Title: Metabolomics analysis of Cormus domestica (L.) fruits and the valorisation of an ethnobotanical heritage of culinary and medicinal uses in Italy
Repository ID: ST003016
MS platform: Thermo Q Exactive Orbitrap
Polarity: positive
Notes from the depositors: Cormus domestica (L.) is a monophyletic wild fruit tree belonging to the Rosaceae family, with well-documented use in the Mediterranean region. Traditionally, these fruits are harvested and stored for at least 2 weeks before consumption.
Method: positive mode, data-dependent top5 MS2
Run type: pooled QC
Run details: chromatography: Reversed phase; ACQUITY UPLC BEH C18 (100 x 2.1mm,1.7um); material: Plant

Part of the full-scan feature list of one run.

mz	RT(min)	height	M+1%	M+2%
227.1639	9.03	2.1e6	-	-
295.2266	9.03	1.5e6	-	-
259.1665	9.03	1.4e6	-	-
195.1378	9.03	1.1e6	-	-
409.2557	9.03	9.9e5	-	-
330.2636	9.03	6.9e5	-	-
149.1323	9.03	5.7e5	-	-
318.2788	9.04	4.8e6	-	-
141.9584	9.04	2.3e6	-	-
191.1792	9.04	1.8e6	-	-
209.1897	9.04	1.3e6	-	-
269.1720	9.04	1.2e6	-	-
153.1272	9.04	1.1e6	-	-
135.1166	9.04	1.1e6	-	-
209.1535	9.04	1.0e6	-	-
223.2053	9.04	9.0e5	-	-
231.1351	9.04	6.5e5	-	-
338.2609	9.05	2.8e6	-	-
101.0082	9.05	2.2e6	-	-
265.2138	9.05	7.4e5	-	-
348.3256	9.07	5.1e6	-	-
221.1896	9.07	9.6e5	-	-
288.9894	9.07	8.6e5	-	-
377.2654	9.07	7.3e5	-	-
190.9792	9.07	5.6e5	-	-
241.1771	9.08	4.0e6	-	-
212.2369	9.08	2.7e6	-	-
183.1352	9.08	1.6e6	-	-
134.0962	9.08	1.6e6	-	-
76.3244	9.08	1.1e6	-	-
270.2423	9.08	6.6e5	-	-
290.9863	9.08	5.7e5	-	-
91.0523	9.09	2.8e6	-	-
221.1171	9.09	6.2e5	-	-
272.2583	9.11	2.5e6	-	-
325.1981	9.11	2.5e6	-	-
453.3360	9.11	2.4e6	31	-
605.3352	9.11	1.5e6	-	-
292.2242	9.11	1.4e6	-	-
425.3411	9.11	1.1e6	-	-
223.1689	9.11	8.1e5	-	-
339.2147	9.11	7.1e5	-	-
245.1745	9.11	6.0e5	-	-
140.0680	9.12	1.9e6	-	-
405.2609	9.12	6.7e5	-	-
349.0597	9.13	1.1e6	-	-
127.0388	9.15	4.0e6	-	-
302.2839	9.15	2.7e6	-	-
257.1508	9.15	2.3e6	-	-
267.1928	9.15	1.1e6	-	-
227.2002	9.15	8.5e5	-	-
145.0493	9.16	3.6e6	-	-
338.2601	9.16	2.6e6	23	37
365.1356	9.17	2.0e6	-	-
331.1877	9.17	1.4e6	-	-
355.2452	9.17	8.5e5	-	-
337.0745	9.17	7.3e5	-	-
163.0752	9.17	5.9e5	-	-
290.2840	9.19	2.5e6	-	-
161.0958	9.19	1.3e6	-	-
162.9914	9.19	1.3e6	-	-
323.2554	9.19	7.6e5	-	-
489.3568	9.20	1.9e6	-	-
437.1929	9.21	2.2e6	26	-
361.1981	9.21	1.5e6	-	-
244.2632	9.21	9.8e5	-	-
293.2086	9.23	2.7e6	19	-
267.1564	9.23	2.5e6	-	-
287.1978	9.23	1.3e6	-	-
353.2298	9.23	9.2e5	-	-
217.1042	9.23	8.5e5	-	-
245.1744	9.23	6.8e5	-	-
347.2552	9.23	6.5e5	-	-
249.1846	9.24	4.1e6	15	-
271.1665	9.24	2.0e6	-	-
141.9584	9.24	2.0e6	-	-
301.1772	9.24	1.4e6	-	-
119.0854	9.24	8.2e5	-	-
343.2952	9.25	6.9e6	20	-
365.2771	9.25	6.4e6	21	-
294.2402	9.25	1.2e6	-	-
378.3210	9.25	1.0e6	-	-
453.3358	9.27	2.1e6	-	-
281.1721	9.27	1.5e6	-	-
315.2528	9.27	6.6e5	-	-
506.3838	9.27	5.9e5	-	-
306.2789	9.28	6.2e6	-	-
295.2266	9.28	5.8e6	17	-
330.2636	9.28	5.1e6	18	-
309.2034	9.28	2.8e6	-	-
219.1741	9.28	1.4e6	-	-
277.2150	9.28	1.2e6	-	-
309.2419	9.28	8.5e5	-	-
311.2208	9.28	7.8e5	-	-
227.1639	9.30	4.3e6	11	-
256.2632	9.30	1.9e6	19	-
195.1378	9.30	1.7e6	-	-
333.2033	9.30	1.6e6	-	-
357.2010	9.30	1.3e6	-	-
393.2608	9.30	1.2e6	-	-
363.2502	9.30	6.8e5	-	-
149.1323	9.30	5.7e5	-	-
383.2105	9.30	5.6e5	-	-
191.0853	9.31	3.8e6	14	-
277.1197	9.31	1.6e6	-	-
162.9914	9.31	1.3e6	-	-
271.2265	9.31	8.8e5	-	-
221.1508	9.32	2.1e6	-	-
225.1825	9.32	1.2e6	-	-
349.2345	9.34	1.9e6	-	-
289.2135	9.34	1.0e6	-	-
327.2520	9.34	6.6e5	-	-
163.0751	9.35	4.4e6	-	-
195.1016	9.35	3.2e6	-	-
381.2609	9.35	1.6e6	22	-
343.1537	9.35	1.5e6	-	-
185.0571	9.35	9.1e5	-	-
268.1904	9.35	7.1e5	-	-
267.2316	9.35	6.9e5	-	-
360.1801	9.35	6.2e5	-	-
509.3234	9.36	7.1e6	34	-
273.1459	9.36	3.1e6	-	-
379.2451	9.36	2.3e6	22	-
200.2007	9.36	1.6e6	-	-
283.1878	9.36	6.9e5	-	-
177.0909	9.36	6.5e5	-	-
469.3307	9.36	6.2e5	-	-
161.0958	9.38	2.9e6	-	-
318.3152	9.38	2.8e6	-	-
487.3412	9.38	1.1e6	-	-
349.1407	9.38	9.8e5	-	-
201.0883	9.39	3.5e6	-	-
159.1166	9.39	2.6e6	-	-
255.1927	9.39	1.5e6	-	-
177.1271	9.39	1.4e6	-	-
305.1508	9.39	1.4e6	-	-
162.9913	9.39	1.3e6	-	-
284.2217	9.39	1.3e6	-	-
312.2530	9.39	1.2e6	-	-
175.1115	9.39	8.5e5	-	-
193.1224	9.39	7.3e5	-	-
255.2427	9.40	1.5e6	-	-
273.1822	9.40	1.3e6	-	-
149.0229	9.42	1.7e6	-	-
251.1629	9.42	1.3e6	-	-
292.2245	9.42	8.1e5	-	-
137.0595	9.42	6.2e5	-	-
579.2923	9.44	6.7e6	-	-
181.0493	9.44	5.8e6	-	-
511.3390	9.44	5.3e6	32	-
317.1147	9.44	4.0e6	-	-
324.2166	9.44	3.9e6	-	-
338.2321	9.44	2.9e6	-	-
369.1281	9.44	1.2e6	-	-
223.0965	9.44	8.9e5	-	-
135.0802	9.44	8.6e5	-	-
361.1980	9.44	8.5e5	-	-
191.1428	9.44	7.2e5	-	-
333.2032	9.46	1.7e6	-	-
286.2738	9.46	1.3e6	-	-
278.2477	9.46	8.9e5	-	-
349.2710	9.47	4.8e6	21	-
309.2785	9.47	9.5e5	-	-
421.2920	9.47	6.1e5	-	-
313.1432	9.48	2.5e6	20	-
141.9584	9.48	2.1e6	-	-
326.2453	9.48	2.0e6	-	-
98.9840	9.48	1.4e6	-	-
211.1091	9.48	9.7e5	-	-
340.2610	9.48	6.6e5	-	-
280.2609	9.50	5.2e6	-	-
318.2401	9.50	4.7e6	18	-
295.1667	9.50	1.6e6	-	-
296.2582	9.50	1.5e6	-	-
271.2200	9.50	1.3e6	-	-
509.3240	9.50	6.2e5	-	-
312.2299	9.50	5.8e5	-	-
315.1565	9.51	7.7e5	-	-
317.1146	9.52	6.4e6	19	-
324.2164	9.52	5.6e6	21	-
338.2321	9.52	3.8e6	-	-
259.1902	9.52	3.1e6	-	-
363.1110	9.52	2.8e6	-	-
310.2349	9.52	2.3e6	-	-
369.1281	9.52	2.2e6	-	-
310.2006	9.52	1.5e6	-	-
121.0282	9.52	1.4e6	-	-
387.0775	9.52	1.4e6	-	-
323.2192	9.52	1.0e6	-	-
403.2814	9.52	8.9e5	-	-
329.3158	9.52	7.8e5	-	-
172.9877	9.52	6.3e5	-	-
338.2662	9.54	5.9e6	20	-
377.2658	9.54	2.7e6	19	-
191.1791	9.54	1.3e6	-	-
391.2449	9.54	9.2e5	-	-
355.2839	9.54	7.3e5	-	-
251.2003	9.55	6.6e6	-	-
347.2552	9.55	1.5e6	-	-
339.2505	9.56	6.8e5	-	-
493.3284	9.58	1.4e6	-	-
315.1932	9.58	1.1e6	-	-
293.2446	9.59	1.2e6	-	-
359.2550	9.59	9.2e5	-	-
337.2727	9.59	5.7e5	-	-
258.2789	9.60	4.6e6	-	-
361.2216	9.60	4.0e6	-	-
495.3441	9.60	1.5e6	34	-
378.2484	9.60	1.2e6	-	-
366.2919	9.60	7.3e5	-	-
261.1823	9.60	5.9e5	-	-
222.1825	9.62	5.6e6	-	-
348.3257	9.62	5.3e6	26	-
293.1720	9.62	3.6e6	-	-
317.2084	9.62	3.4e6	19	-
91.0543	9.62	3.0e6	-	-
277.2159	9.62	2.7e6	19	-
333.2032	9.62	2.1e6	-	-
291.1930	9.62	1.8e6	-	-
285.2421	9.63	3.9e6	-	-
295.1876	9.63	2.7e6	-	-
141.9583	9.63	2.0e6	-	-
393.2606	9.63	1.4e6	-	-
271.2264	9.64	2.0e6	-	-
157.0832	9.66	1.6e6	-	-
473.3619	9.67	2.1e6	-	-
287.1978	9.67	1.4e6	-	-
185.1144	9.67	1.4e6	-	-
213.1457	9.67	8.6e5	-	-
423.3079	9.67	6.6e5	-	-
365.2658	9.68	4.2e6	21	-
275.1978	9.68	7.3e5	-	-
318.2400	9.70	3.1e6	18	-
311.2189	9.70	2.6e6	-	-
279.1928	9.70	2.4e6	-	-
257.2107	9.70	1.2e6	-	-
296.2581	9.70	9.4e5	-	-
303.1692	9.71	1.3e6	-	-
235.1665	9.71	1.2e6	-	-
313.2734	9.72	2.6e6	-	-
265.1771	9.72	1.7e6	-	-
299.2578	9.72	1.4e6	-	-
173.0781	9.72	1.2e6	-	-
281.2472	9.72	1.2e6	-	-
379.2815	9.72	1.1e6	-	-
305.2447	9.72	9.1e5	-	-
347.2189	9.72	7.1e5	-	-
186.0452	9.72	6.1e5	-	-
298.2738	9.72	5.7e5	-	-
320.2557	9.74	5.5e6	19	-
310.2373	9.75	4.0e6	-	-
280.2632	9.75	2.6e6	-	-
255.2315	9.75	2.3e6	-	-
311.1615	9.75	1.4e6	-	-
102.1276	9.76	6.9e6	-	-
361.2708	9.76	5.1e6	22	-
290.2323	9.76	4.6e6	-	-
305.1307	9.76	3.4e6	-	-
349.2345	9.76	3.1e6	19	-
231.1588	9.76	2.9e6	-	-
291.1930	9.76	2.4e6	-	-
141.9583	9.76	1.6e6	-	-
345.2032	9.76	1.3e6	-	-
139.1115	9.76	1.1e6	-	-
104.1068	9.76	1.1e6	-	-
228.2319	9.76	9.6e5	-	-
255.1927	9.76	6.4e5	-	-
407.2761	9.76	6.0e5	-	-
411.0932	9.76	5.7e5	-	-
283.1488	9.78	4.1e6	-	-
342.2998	9.78	3.1e6	-	-
456.2688	9.78	3.1e6	-	-
339.1902	9.78	3.0e6	22	-
339.2890	9.78	2.7e6	-	-
309.2420	9.78	1.5e6	-	-
412.2427	9.78	1.4e6	64	-
431.7781	9.78	1.3e6	-	-
107.0701	9.78	1.0e6	-	-
365.1997	9.78	9.6e5	-	-
342.2222	9.78	8.7e5	-	-
500.2950	9.79	3.2e6	-	-
478.2820	9.79	3.0e6	57	-
475.8042	9.79	2.2e6	-	-
453.7912	9.79	1.8e6	-	-
224.0559	9.79	1.0e6	-	-
522.3081	9.80	3.0e6	-	-
544.3212	9.80	2.9e6	-	-
566.3345	9.80	2.1e6	-	-
541.8436	9.80	1.7e6	-	-
111.1167	9.82	4.6e6	-	-
304.2480	9.82	4.4e6	-	-
287.2215	9.82	2.5e6	-	-
300.2895	9.82	1.2e6	-	-
171.0986	9.82	9.7e5	-	-
307.2606	9.82	7.6e5	-	-
467.3492	9.82	6.1e5	-	-
493.3284	9.83	6.1e6	32	-
313.2346	9.83	3.1e6	-	-
471.3465	9.83	1.9e6	-	-
393.2607	9.83	1.7e6	-	-
209.1898	9.83	8.2e5	-	-
143.0701	9.83	6.8e5	-	-
453.3354	9.83	6.7e5	-	-
463.3389	9.83	6.3e5	-	-
330.3363	9.84	4.0e6	-	-
341.2061	9.84	3.6e6	-	-
311.1260	9.84	2.7e6	-	-
357.2608	9.84	2.6e6	-	-
315.1564	9.84	2.3e6	-	-
335.2188	9.84	1.9e6	-	-
263.1979	9.84	8.5e5	-	-
320.2556	9.86	2.9e6	-	-
525.3546	9.86	2.5e6	-	-
401.2869	9.86	1.6e6	-	-
103.1309	9.86	5.5e5	-	-
312.2530	9.87	2.8e6	-	-
269.2085	9.87	2.3e6	-	-
375.2139	9.87	1.7e6	-	-
183.1015	9.87	1.7e6	-	-
297.2037	9.87	1.3e6	-	-
113.0959	9.87	9.8e5	-	-
445.3131	9.87	8.2e5	-	-
551.3184	9.88	5.0e6	34	-
419.2401	9.88	4.3e6	26	-
395.2765	9.88	1.9e6	24	-
162.9915	9.88	1.3e6	-	-
458.3109	9.88	9.9e5	-	-
226.1587	9.88	9.6e5	-	-
481.3648	9.88	7.3e5	-	-
283.2246	9.88	6.9e5	-	-
414.2848	9.88	6.2e5	-	-
347.2189	9.88	5.9e5	-	-
463.2662	9.90	5.5e6	31	-
507.2924	9.90	5.4e6	30	-
595.3445	9.90	5.3e6	34	-
639.3707	9.90	5.2e6	40	-
590.3893	9.90	1.9e6	39	-
301.2150	9.90	8.0e5	-	-
683.3970	9.91	5.0e6	32	-
302.3051	9.91	4.2e6	-	-
727.4234	9.91	4.0e6	-	-
121.0646	9.91	2.5e6	-	-
634.4156	9.91	2.3e6	34	-
546.3631	9.91	2.2e6	33	-
678.4418	9.91	2.0e6	-	-
339.2527	9.91	1.7e6	-	-
502.3368	9.91	1.4e6	34	-
165.0910	9.91	1.1e6	-	-
324.2871	9.91	9.9e5	-	-
435.3076	9.91	8.2e5	-	-
356.9088	9.91	5.8e5	-	-
371.3264	9.92	4.3e6	-	-
471.3462	9.92	3.5e6	-	-
351.2503	9.92	2.7e6	-	-
271.1537	9.92	2.5e6	-	-
771.4491	9.92	2.0e6	-	-
722.4679	9.92	1.9e6	-	-
335.2554	9.92	1.8e6	-	-
291.1935	9.92	1.3e6	-	-
815.4756	9.92	1.2e6	-	-
353.2660	9.93	3.3e6	-	-
441.2455	9.93	2.5e6	-	-
313.2735	9.93	1.0e6	-	-
463.7604	9.93	8.9e5	-	-
255.1426	9.95	5.5e6	-	-
322.2715	9.95	1.6e6	-	-
641.3653	9.96	6.1e6	45	-
553.3133	9.96	5.3e6	-	-
79.0752	9.96	3.0e6	-	-
560.4147	9.96	2.8e6	-	-
604.4409	9.96	2.6e6	-	-
91.4614	9.96	1.4e6	-	-
511.3387	9.96	1.1e6	-	-
107.0490	9.97	5.3e6	-	-
685.3920	9.97	5.0e6	-	-
74.3787	9.97	4.3e6	-	-
324.2530	9.97	4.3e6	-	-
74.3774	9.97	3.5e6	-	-
73.8281	9.97	2.8e6	-	-
344.3157	9.97	2.4e6	-	-
650.4472	9.97	2.2e6	-	-
195.1014	9.97	2.2e6	-	-
73.8269	9.97	2.2e6	-	-
78.7200	9.97	1.6e6	-	-
78.7186	9.97	1.5e6	-	-
737.4061	9.97	1.4e6	-	-
93.0545	9.97	1.3e6	-	-
648.4676	9.97	1.3e6	-	-
91.4600	9.97	9.4e5	-	-
98.9594	9.97	5.5e5	-	-
365.2080	9.98	6.8e6	42	-
779.5144	9.98	6.6e6	49	-
387.2211	9.98	6.0e6	33	-
823.5403	9.98	4.1e6	-	-
423.2648	9.98	3.8e6	-	-
409.2343	9.98	3.7e6	-	-
402.3573	9.98	3.5e6	-	-
729.4185	9.98	3.1e6	40	-
79.2706	9.98	2.5e6	-	-
79.2691	9.98	2.3e6	-	-
